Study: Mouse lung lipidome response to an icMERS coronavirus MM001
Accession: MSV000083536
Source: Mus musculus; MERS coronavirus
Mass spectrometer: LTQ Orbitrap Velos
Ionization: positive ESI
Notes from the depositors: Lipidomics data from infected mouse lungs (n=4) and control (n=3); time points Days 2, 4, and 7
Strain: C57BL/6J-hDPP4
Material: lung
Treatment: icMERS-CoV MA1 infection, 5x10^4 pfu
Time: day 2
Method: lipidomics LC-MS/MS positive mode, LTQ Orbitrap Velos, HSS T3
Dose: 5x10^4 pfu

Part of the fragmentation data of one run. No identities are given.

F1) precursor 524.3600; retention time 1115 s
184.0734=999  185.0771=210  186.0777=153

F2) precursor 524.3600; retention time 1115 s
184.0628=999  506.4342=899  185.0350=267  186.0429=184  505.5106=71

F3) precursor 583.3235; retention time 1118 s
184.0732=999  185.0768=365  186.0775=277  155.0104=221  341.3046=133  187.0812=64  496.3351=50

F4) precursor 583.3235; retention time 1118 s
565.4542=999  341.4187=285  184.1043=111  497.4907=54  185.0987=54

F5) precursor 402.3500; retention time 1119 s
402.3484=999  343.2752=111  342.2720=47  241.2433=10  240.2400=10  144.1018=5

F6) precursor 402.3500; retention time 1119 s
343.3737=999  342.3600=602  240.2996=103  85.0378=88  341.4025=74  241.2745=65  239.2720=54

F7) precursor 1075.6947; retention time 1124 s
580.4874=999  496.4343=368  683.5555=263  478.4343=73  594.5013=59

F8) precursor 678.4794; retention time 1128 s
184.0733=999  133.0860=760  291.2320=407  528.3892=330  90.0187=269  117.0912=243  247.2058=237  161.0962=234  219.1376=230  104.1072=225

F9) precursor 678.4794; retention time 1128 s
528.4813=999  296.1996=632  440.3739=479  471.3347=399  515.4577=385  662.5524=347  588.4890=341  427.3057=321  340.2508=301  661.5349=282

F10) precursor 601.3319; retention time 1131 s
583.5320=999  543.3177=825  584.5411=615  519.3977=504  184.0642=479  488.5208=447  541.4550=403  416.2975=280  593.2921=153  503.4774=147

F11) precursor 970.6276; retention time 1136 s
952.6779=999  938.7485=479  912.6400=333  953.8258=326  449.1286=210  475.4669=201  812.5886=188  805.4342=172  393.4232=158  926.7922=151

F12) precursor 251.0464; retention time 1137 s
233.2787=999  175.0410=149  149.1634=115  209.1969=111  195.2137=89  193.2070=78  153.1389=74  145.1548=57  234.1840=51  57.0687=50

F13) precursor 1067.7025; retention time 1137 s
184.0733=999  496.3397=222  104.1072=190  478.3289=43  572.3708=43

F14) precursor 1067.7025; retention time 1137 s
572.4584=999  496.4188=749  675.5332=395  478.4078=120  554.4372=101  586.4623=62  510.4401=57  679.5407=50

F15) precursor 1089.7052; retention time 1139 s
184.0733=999  496.3397=262  104.1072=186  594.3770=177  478.3291=48

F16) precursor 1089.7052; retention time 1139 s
594.4879=999  496.4108=371  697.5515=311  478.4330=68  608.5106=57  510.4526=41

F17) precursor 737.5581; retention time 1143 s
719.5159=999  720.5496=448  184.1122=350  687.7084=256  596.6243=227  552.5762=185  705.6240=177  263.3082=165  639.6045=161  679.4584=122

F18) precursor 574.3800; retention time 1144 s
184.0734=999  185.0771=300  186.0776=195  104.1072=67  262.0508=60

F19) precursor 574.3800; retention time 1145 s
556.4683=999  184.0604=805  555.5173=526  185.0508=286  186.0358=133  389.3250=52

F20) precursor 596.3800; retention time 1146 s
184.0733=999  185.0770=281  186.0776=162  596.3824=145  104.1072=63

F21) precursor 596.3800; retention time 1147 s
184.0577=999  578.4424=588  185.0343=333  186.0259=155  313.2701=152  455.3867=140  537.3607=57

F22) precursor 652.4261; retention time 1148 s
467.4462=999  634.4503=268  511.4790=197  184.0743=145  620.4939=74

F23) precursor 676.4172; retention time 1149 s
658.5403=999  184.0908=967  632.5369=237  535.3889=105  491.4532=98  667.4256=84  478.4299=65  184.9688=48  522.4835=47  644.5116=44

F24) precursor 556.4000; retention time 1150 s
415.3856=999  498.4834=312  539.5587=249  538.4313=128  497.4471=120  433.4398=90  371.4011=61

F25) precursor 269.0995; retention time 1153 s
251.2687=999  213.1869=124  227.2385=112  137.1359=87  149.1259=77  252.2469=69  155.1660=66  209.2093=50  125.1375=40

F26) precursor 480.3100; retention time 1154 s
339.4010=999  420.3649=135  462.4436=134

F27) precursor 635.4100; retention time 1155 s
484.4081=999  471.3761=703  296.2465=517  618.5261=481  340.2705=407  441.4046=386  544.4807=327  559.3530=307  427.2942=297  572.4410=242

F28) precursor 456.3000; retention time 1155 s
315.2801=999  313.2740=324  314.2769=234  227.1278=88

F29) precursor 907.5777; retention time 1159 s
454.3004=999  436.3349=215  313.2900=115  454.9620=48

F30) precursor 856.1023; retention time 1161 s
482.1136=999  839.0537=406  340.0233=215  837.9348=53  436.0655=48

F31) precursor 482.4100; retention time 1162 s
450.2601=999  366.2028=457  133.0860=438  341.2958=261  283.1751=97  177.1120=91  313.2742=83  418.2341=73  339.2898=68  340.2924=50

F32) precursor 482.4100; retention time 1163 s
465.4587=999  450.3390=663  341.3557=231  464.4425=147  339.3512=53  340.3415=44

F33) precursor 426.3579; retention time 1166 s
367.3371=999  409.3812=262  265.2503=225  283.2047=208  297.2177=193  311.2516=148  269.1949=146  247.2672=127  255.2312=111  408.3900=107

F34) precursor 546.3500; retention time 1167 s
528.4724=999  529.4630=852  184.0637=287  537.8856=41

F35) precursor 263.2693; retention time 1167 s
132.1384=999  165.0911=69  151.0755=53  175.1117=51

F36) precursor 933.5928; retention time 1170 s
339.2893=999  313.2738=284  184.0731=134

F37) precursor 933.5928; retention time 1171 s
480.3683=999  339.3609=536  454.3572=519  436.3665=111  313.3257=73  915.6578=59

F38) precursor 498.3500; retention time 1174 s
184.0736=999  104.1073=527  185.0773=412  186.0779=314  498.3464=282  105.1106=176  480.3359=99

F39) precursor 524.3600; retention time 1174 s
184.0733=999  104.1071=352  185.0770=321  186.0777=230  105.1104=111  124.9999=45  506.3512=42

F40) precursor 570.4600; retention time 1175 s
133.0860=999  184.0734=605  177.1121=331  371.2281=210  104.1072=162  221.1382=60  283.1749=46  327.2015=45  117.0912=40

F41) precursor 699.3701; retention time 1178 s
681.5751=999  682.6578=419  439.5053=411  623.4625=339  184.1623=308  641.6909=298  640.5320=274  667.6537=188  654.5402=132  680.8585=115

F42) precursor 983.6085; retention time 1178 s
389.3051=999  313.2739=162  184.0733=112

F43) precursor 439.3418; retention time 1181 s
422.4758=999  395.4469=325  421.5115=181

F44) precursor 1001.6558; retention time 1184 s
548.4835=999  476.4199=854  983.6969=822  522.6725=339  940.7922=283  914.7849=261  984.5707=182  599.6235=149  835.5975=129  349.7469=122

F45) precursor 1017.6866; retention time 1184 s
184.0734=999  104.1072=613  522.3552=522  496.3399=511  478.3295=90  504.3452=90

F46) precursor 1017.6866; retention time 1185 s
522.4385=999  496.4080=876  599.5004=356  625.5352=347  478.4000=143  504.4435=131  536.4462=69  510.5054=65

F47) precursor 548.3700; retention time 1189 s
530.4738=999  184.0933=864  443.3473=122  461.3707=84

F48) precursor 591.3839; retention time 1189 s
133.0859=999  219.1378=536  443.2634=478  440.3374=475  263.1641=474  249.1485=380  457.2795=376  205.1221=367  175.1115=316  291.2317=285

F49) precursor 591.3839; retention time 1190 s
440.3947=999  427.3630=569  296.2383=563  515.3831=537  574.4890=273  485.4227=265  528.4410=200  239.1840=187  457.3469=183  383.3547=181

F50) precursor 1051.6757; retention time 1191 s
522.5142=999  526.3859=393  1033.8730=76  508.4739=60  991.7501=51  421.3935=49  992.9868=49  681.7001=46  988.4595=44  504.4982=42

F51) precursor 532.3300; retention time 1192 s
391.4045=999  390.4379=201  389.4378=200  514.4262=118

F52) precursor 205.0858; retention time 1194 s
149.1041=999  164.0989=69  187.1402=66

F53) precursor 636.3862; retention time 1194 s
184.0439=999  185.0112=235  628.6402=112  619.5639=69

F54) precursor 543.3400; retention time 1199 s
485.3760=999  534.9073=339  526.4669=117  535.6432=111  525.4709=75

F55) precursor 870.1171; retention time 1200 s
496.1749=999  853.0105=228  340.0297=117

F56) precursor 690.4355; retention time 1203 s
672.5555=999  646.5539=391  505.4977=261  184.1070=152  495.4600=41

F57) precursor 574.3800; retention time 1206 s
184.0733=999  104.1072=453  185.0769=343  186.0776=196  574.3741=133  105.1104=129  556.3660=85  185.0979=51  262.0503=44

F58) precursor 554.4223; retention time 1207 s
537.5245=999  255.2935=179  536.7395=87  496.4485=58  495.4301=58

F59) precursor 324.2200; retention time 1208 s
279.2446=999  150.9321=134  280.3019=103  164.1383=97  184.0538=92  181.1539=77  281.2921=61  263.3062=58  211.1808=57  182.2033=51

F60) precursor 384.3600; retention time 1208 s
366.4214=999  367.3598=504  339.3824=187  227.1997=122  349.4118=90  324.3464=89  184.2154=74  348.3478=54  321.3687=51
